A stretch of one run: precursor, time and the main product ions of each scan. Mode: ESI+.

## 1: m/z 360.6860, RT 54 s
above 50% of base peak: 110.0696, 116.0686, 360.6852
20-50%: 84.0791, 129.0997, 289.1574
5-20%: 84.0432, 86.0953, 144.0775, 156.0745, 176.1161, 226.1206, 239.1427, 303.1568

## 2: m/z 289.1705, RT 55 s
above 50% of base peak: 84.0791, 129.1009, 136.0747
20-50%: 165.0550, 182.0802, 279.1324
5-20%: 91.0522, 101.1065, 155.1168, 181.1329, 182.1302, 183.1483, 281.1970, 282.1808

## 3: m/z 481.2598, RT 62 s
above 50% of base peak: 360.6886
20-50%: 225.1236, 361.1890
5-20%: 86.0947, 110.0704, 116.0699, 129.1019, 197.1286, 242.1497, 361.6911
below 5%: 84.0433, 84.0795, 217.1182, 226.1238

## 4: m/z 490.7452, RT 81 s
above 50% of base peak: 360.6872
20-50%: 361.1890
5-20%: 110.0698, 116.0695, 129.1008, 217.1324, 244.1292, 245.1299, 341.1822, 361.6891, 488.2501
below 5%: 120.0795, 147.0756, 261.1230

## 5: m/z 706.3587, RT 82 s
above 50% of base peak: 576.3000, 576.8016
20-50%: 314.1701, 577.3033
5-20%: 110.0698, 155.0917, 217.1171, 235.1166, 266.1242, 363.1773
below 5%: 259.1338, 468.2467, 500.2348, 577.8006

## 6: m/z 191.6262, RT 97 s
above 50% of base peak: 86.0954, 110.0704
5-20%: 111.0711, 138.0675, 166.0604
below 5%: 83.0610, 87.0993, 126.0811, 132.0992, 135.0924, 156.0766, 177.0540, 178.1351, 179.1381

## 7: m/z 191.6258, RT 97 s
above 50% of base peak: 86.0951, 110.0703
5-20%: 83.0590, 87.0980, 111.0708, 138.0627, 156.0731, 166.0616, 177.0558, 178.1353
below 5%: 93.0392, 95.0578, 126.0786, 135.0955

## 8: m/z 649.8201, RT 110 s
above 50% of base peak: 314.1712, 649.8175
20-50%: 217.1174
5-20%: 110.0703, 221.1024, 235.1172, 285.1010, 315.1746, 349.1593, 363.1787, 413.1624, 493.2378, 493.7395, 541.7637

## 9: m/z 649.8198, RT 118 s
above 50% of base peak: 314.1707, 649.8195
20-50%: 217.1179, 221.1025, 493.2370
5-20%: 110.0695, 235.1184, 266.1236, 285.1028, 315.1746, 363.1788, 413.1617, 493.7395, 541.7640

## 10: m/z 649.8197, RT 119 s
above 50% of base peak: 314.1703, 649.8188
20-50%: 217.1171, 221.1036, 285.1027
5-20%: 235.1192, 266.1264, 315.1740, 349.1607, 363.1773, 413.1616, 493.2364, 493.7390, 541.7611

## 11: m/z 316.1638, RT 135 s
above 50% of base peak: 272.1337
20-50%: 229.1536
5-20%: 84.0424, 86.0945, 104.0514, 112.0849, 129.1013, 183.1223, 188.0933, 200.1496, 213.0853, 227.1106, 255.1069, 273.1372

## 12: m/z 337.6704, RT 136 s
above 50% of base peak: 143.1134, 244.1222
20-50%: 147.0717, 171.1074
5-20%: 84.0405, 130.0456, 136.0714, 144.1160, 227.0961, 233.1215, 245.1253, 261.1168
below 5%: 166.0831, 268.1579

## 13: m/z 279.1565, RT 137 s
above 50% of base peak: 86.0909
5-20%: 87.0943, 120.0736, 166.0787, 279.1581
below 5%: 116.0646, 129.0952, 167.0812

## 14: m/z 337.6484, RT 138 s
above 50% of base peak: 143.1039, 244.1070
20-50%: 147.0626
5-20%: 84.0345, 86.0879, 120.0683, 129.0888, 130.0370, 136.0622, 171.0971, 227.0803, 233.1067, 245.1092, 261.0999

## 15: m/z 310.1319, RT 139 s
above 50% of base peak: 104.0396, 244.1380
5-20%: 84.0698, 86.0860, 116.0565, 120.0658, 129.0856, 130.0703, 147.0947, 217.1082, 226.1283, 245.1017, 245.1310, 286.1320

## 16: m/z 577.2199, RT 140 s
above 50% of base peak: 136.0563, 229.1233, 286.1375, 316.1442, 575.2057, 577.2203
20-50%: 245.0952, 292.0891, 428.1555
5-20%: 155.0596, 181.0716, 183.1236, 287.1407, 331.1172

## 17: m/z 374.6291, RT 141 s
above 50% of base peak: 167.0545, 244.1269
20-50%: 185.0627, 233.0587
5-20%: 84.0300, 84.0662, 104.0355, 120.0610, 129.0812, 130.0648, 147.0886, 215.0508, 217.0987, 245.1205

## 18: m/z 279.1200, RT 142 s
above 50% of base peak: 86.0796, 120.0583
5-20%: 121.0606, 166.0556, 279.1195
below 5%: 87.0834, 103.0348, 132.0769, 167.0589, 233.1214

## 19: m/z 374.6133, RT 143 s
above 50% of base peak: 167.0473, 244.1163
20-50%: 185.0544, 233.0485
5-20%: 84.0627, 102.0334, 104.0307, 116.0464, 129.0757, 147.0831, 215.0419, 217.0892, 226.1095, 245.0987

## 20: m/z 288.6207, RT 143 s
above 50% of base peak: 110.0481, 116.0462
20-50%: 86.0778, 178.0978, 223.1103, 251.0995
5-20%: 111.0497, 252.1015
below 5%: 83.0423, 117.0487, 138.0374, 161.0764, 206.0876, 224.1122

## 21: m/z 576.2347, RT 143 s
above 50% of base peak: 110.0481, 178.0976, 223.1103, 251.0998, 326.1421, 576.2354
20-50%: 183.1119, 211.1014, 461.1944
5-20%: 116.0461, 224.1123, 229.1080, 252.1021, 327.1440

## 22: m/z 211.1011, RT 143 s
above 50% of base peak: 211.1013
5-20%: 86.0779, 138.0992, 154.0421, 183.1120
below 5%: 98.0393, 114.0678, 127.0597, 153.0347, 155.0477, 155.1221, 166.0885, 184.1152, 194.0776

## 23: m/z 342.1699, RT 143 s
above 50% of base peak: 229.1084
20-50%: 342.1703
5-20%: 86.0780, 183.1119, 211.1016, 230.1115
below 5%: 116.0460, 126.0293, 212.1050, 231.1135

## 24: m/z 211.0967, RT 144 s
above 50% of base peak: 211.0968
5-20%: 86.0759, 154.0385, 183.1082
below 5%: 98.0368, 114.0649, 127.0566, 138.0958, 153.0299, 155.0431, 155.1189, 166.0846, 184.1107, 194.0740

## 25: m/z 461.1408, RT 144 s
above 50% of base peak: 229.1032
5-20%: 110.0456, 157.0612, 205.0542, 223.1048, 230.1057, 233.0427, 251.0935
below 5%: 86.0759, 101.0473, 104.0287, 178.0931, 183.1078, 245.0744

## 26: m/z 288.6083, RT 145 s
above 50% of base peak: 110.0432, 116.0411, 251.0887
20-50%: 86.0740, 178.0897, 223.1006
5-20%: 161.0686, 224.1031, 252.0912
below 5%: 83.0387, 111.0463, 117.0442, 138.0317, 183.1031

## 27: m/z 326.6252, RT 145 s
above 50% of base peak: 244.0693
20-50%: 86.0742, 147.0397, 169.0916, 185.1194
5-20%: 84.0225, 130.0171, 197.0797, 213.1074, 227.0472, 245.0715, 310.1367
below 5%: 186.1228, 191.0998

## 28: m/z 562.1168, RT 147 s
above 50% of base peak: 229.0832
5-20%: 104.0196, 130.0453, 175.0534, 185.0341, 203.0387, 230.0856, 316.0338, 360.0831
below 5%: 141.0207, 244.0521, 286.0871, 361.0848, 562.1174

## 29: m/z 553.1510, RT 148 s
above 50% of base peak: 553.1504
20-50%: 229.0784
5-20%: 86.0668, 167.0263, 183.0881, 211.0733, 212.0323, 230.0362, 244.0478, 245.0321, 309.0418, 325.0783, 343.0837, 440.1027

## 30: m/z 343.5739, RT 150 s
above 50% of base peak: 229.0687
20-50%: 142.0439, 214.0491
5-20%: 112.0438, 120.0347, 127.0379, 155.0225, 156.0358, 157.0493, 169.0444, 186.0649, 197.0295, 230.0707, 311.0662

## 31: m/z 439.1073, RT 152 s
above 50% of base peak: 183.0720, 211.0554, 324.0924, 439.1079
20-50%: 86.0593, 116.0209, 229.0586, 326.0704
5-20%: 98.0183, 184.0742, 212.0581, 325.0944, 327.0739
below 5%: 296.1088

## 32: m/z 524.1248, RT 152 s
above 50% of base peak: 169.0623, 197.0458, 312.0612
20-50%: 116.0212, 185.0867, 213.0706, 310.0823, 409.1103
5-20%: 86.0589, 198.0489, 215.0478, 313.0637, 381.1258, 524.1229

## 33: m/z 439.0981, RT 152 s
above 50% of base peak: 183.0679, 211.0510, 324.0853, 439.0982
20-50%: 86.0575, 116.0186, 229.0538, 326.0636
5-20%: 212.0534, 325.0883, 327.0666
below 5%: 184.0710, 230.0565, 296.1024

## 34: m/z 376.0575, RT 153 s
above 50% of base peak: 229.0533
20-50%: 120.0266, 376.0570
5-20%: 86.0574, 185.0824, 217.0371, 230.0560, 245.0201
below 5%: 110.0226, 121.0301, 183.0680, 213.0653, 244.0210, 246.0227

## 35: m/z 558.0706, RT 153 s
above 50% of base peak: 360.0256
20-50%: 263.0174, 361.0282
below 5%: 98.0139, 120.0247, 125.9956, 171.0696, 195.0220, 199.0514, 264.0198, 296.0606, 362.0299

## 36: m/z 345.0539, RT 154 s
above 50% of base peak: 110.0167, 223.0467, 229.0436, 251.0283
20-50%: 86.0534, 116.0134, 178.0472
5-20%: 111.0201, 137.9997, 165.9804, 217.0448, 230.0469, 234.0107, 252.0317

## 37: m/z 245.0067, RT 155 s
above 50% of base peak: 245.0068
20-50%: 120.0200, 153.9965
5-20%: 98.0106, 217.0246
below 5%: 103.0029, 121.0230, 126.0136, 130.9838, 137.0005, 152.9895, 154.9992, 172.0243, 218.0287

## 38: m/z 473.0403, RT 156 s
above 50% of base peak: 229.0402
5-20%: 120.0201, 217.0254, 230.0427, 245.0063, 376.0359, 473.0403
below 5%: 86.0527, 183.0557, 218.0291, 246.0099, 263.0069, 377.0356

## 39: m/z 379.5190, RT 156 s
above 50% of base peak: 118.0264, 217.0249, 226.9892, 245.0062, 268.0323, 344.0106
20-50%: 84.0015, 102.0028, 120.0201, 143.0462, 171.0266, 199.0081, 229.0040
5-20%: 326.0100

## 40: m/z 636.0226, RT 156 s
above 50% of base peak: 260.9930, 375.9996
20-50%: 120.0199, 233.0121, 377.0016
5-20%: 116.0120, 136.0067, 233.0475, 261.0294, 278.9956, 358.0343, 493.0360, 521.0168, 636.0228

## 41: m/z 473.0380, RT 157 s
above 50% of base peak: 229.0395
5-20%: 86.0517, 116.0109, 120.0210, 183.0563, 217.0245, 230.0422, 245.0052, 263.0100, 376.0345, 473.0396
below 5%: 197.0280, 211.0393, 233.0127

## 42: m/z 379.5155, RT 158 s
above 50% of base peak: 102.0018, 118.0255, 143.0452, 217.0240, 245.0035, 268.0304, 344.0077
20-50%: 84.0010, 86.0524, 120.0183, 171.0248, 199.0085, 226.9872, 229.0005

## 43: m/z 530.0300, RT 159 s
above 50% of base peak: 229.0391
5-20%: 120.0194, 127.0215, 155.0026, 230.0414, 301.9979, 376.0336, 530.0300
below 5%: 245.0044, 274.0164, 283.9955, 303.0007, 377.0358, 399.0014

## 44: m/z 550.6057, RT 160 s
above 50% of base peak: 230.0355
20-50%: 136.0287
5-20%: 155.0285, 183.0870, 213.0140, 217.0596, 231.0377, 235.0638, 245.0453, 263.0497, 337.1100, 365.0947
below 5%: 120.0392, 127.0424

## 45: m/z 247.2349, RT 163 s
above 50% of base peak: 120.1250, 174.1916, 219.2311, 247.2342
5-20%: 85.0690, 118.1041, 121.1245, 121.1424, 156.1431, 159.1434, 168.1456, 186.1473, 202.1987
below 5%: 174.1694

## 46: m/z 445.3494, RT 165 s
above 50% of base peak: 136.1068, 229.2087, 235.1995, 383.3193
20-50%: 217.1842, 245.1861, 399.2962
5-20%: 120.1077, 127.1156, 155.1177, 236.2040, 263.2011, 286.2447, 384.3236

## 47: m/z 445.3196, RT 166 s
above 50% of base peak: 136.0975, 229.1925, 235.1827, 383.2937
20-50%: 217.1687, 245.1693, 399.2704
5-20%: 120.0998, 127.1071, 137.1001, 155.1074, 263.1829, 286.2238, 384.2971

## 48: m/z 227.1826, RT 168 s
above 50% of base peak: 86.0984, 227.1829
20-50%: 199.1854
5-20%: 114.0954, 154.1620, 182.1608
below 5%: 87.0826, 113.0368, 119.0924, 155.1668, 170.0632, 183.1670, 186.0630, 200.1901

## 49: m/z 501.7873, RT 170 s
above 50% of base peak: 136.0744, 185.1649, 213.1595, 229.1545, 383.2296
20-50%: 86.0951, 155.0800, 217.1335, 245.1277, 399.2031
5-20%: 120.0793, 127.0857, 230.1578, 286.1776

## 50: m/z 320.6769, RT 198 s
above 50% of base peak: 116.0701, 192.0767, 287.1513, 315.1463
20-50%: 86.0946, 193.0800, 220.0724, 288.1539
5-20%: 147.0555, 166.0521, 174.0665, 183.1466, 256.1940, 316.1442

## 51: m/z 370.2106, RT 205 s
above 50% of base peak: 229.1543, 273.1348, 301.1287
20-50%: 178.0611, 206.0561
5-20%: 86.0947, 160.0494, 179.0639, 183.1480, 188.0448, 211.1438, 230.1559, 274.1363, 302.1340

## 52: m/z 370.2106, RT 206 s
above 50% of base peak: 229.1550, 273.1343, 301.1292
20-50%: 178.0606, 206.0553
5-20%: 86.0952, 160.0489, 183.1492, 188.0464, 207.0594, 211.1445, 230.1565, 274.1375, 302.1312

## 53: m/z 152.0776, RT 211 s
above 50% of base peak: 135.0919, 138.0708, 152.0742
20-50%: 97.9874, 98.9998, 105.0307, 109.0767, 114.0394, 120.0577, 121.0738, 123.0930, 129.0589
5-20%: 120.0267, 134.0615

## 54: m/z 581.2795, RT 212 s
above 50% of base peak: 581.2783
5-20%: 116.0667, 217.1329, 245.1333, 249.1551, 284.1366, 297.1437, 298.1126, 327.1703, 341.1666, 344.1776, 380.2005, 531.7421, 532.2546

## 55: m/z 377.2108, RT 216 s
above 50% of base peak: 120.0802, 148.0741, 166.0845
20-50%: 184.1293, 287.1527, 315.1467
5-20%: 121.0824, 167.0918, 183.1504, 192.0756, 220.0719, 229.1574, 232.1323, 365.1558

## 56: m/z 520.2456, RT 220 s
above 50% of base peak: 520.2443
20-50%: 463.7039, 464.2060
5-20%: 136.0778, 229.1535, 249.1552, 263.0792, 333.1536, 464.7005
below 5%: 221.1550, 244.1200, 267.1095, 304.1151, 393.1833

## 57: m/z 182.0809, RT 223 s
above 50% of base peak: 182.0832
20-50%: 153.1389
5-20%: 107.0612, 109.0679, 127.0126, 138.0750, 155.1155, 156.0644, 159.9675, 163.0829, 164.0742, 167.0672, 172.0249, 176.0833

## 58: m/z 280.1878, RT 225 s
above 50% of base peak: 280.1911
5-20%: 86.0887, 104.0590, 119.0839, 144.0029, 147.0791, 168.9217, 183.1783, 198.0792, 199.9572, 214.1127, 235.1816, 248.0606, 248.1107

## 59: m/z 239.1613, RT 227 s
above 50% of base peak: 239.1601
5-20%: 87.1069, 155.1612, 184.0820, 186.1148, 194.1178, 194.9442, 197.0875, 197.1261, 210.0722, 211.1413, 218.0948, 225.0389, 229.0323

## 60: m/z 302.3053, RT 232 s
above 50% of base peak: 302.3073
5-20%: 83.0682, 86.0948, 130.0624, 183.1471, 205.0982, 235.0713, 263.0760, 265.0774, 271.2852, 275.0940, 284.1308, 300.2030
below 5%: 184.0763

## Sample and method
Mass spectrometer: maXis 4G
Run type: blank
Study: AMG Bloom Attack
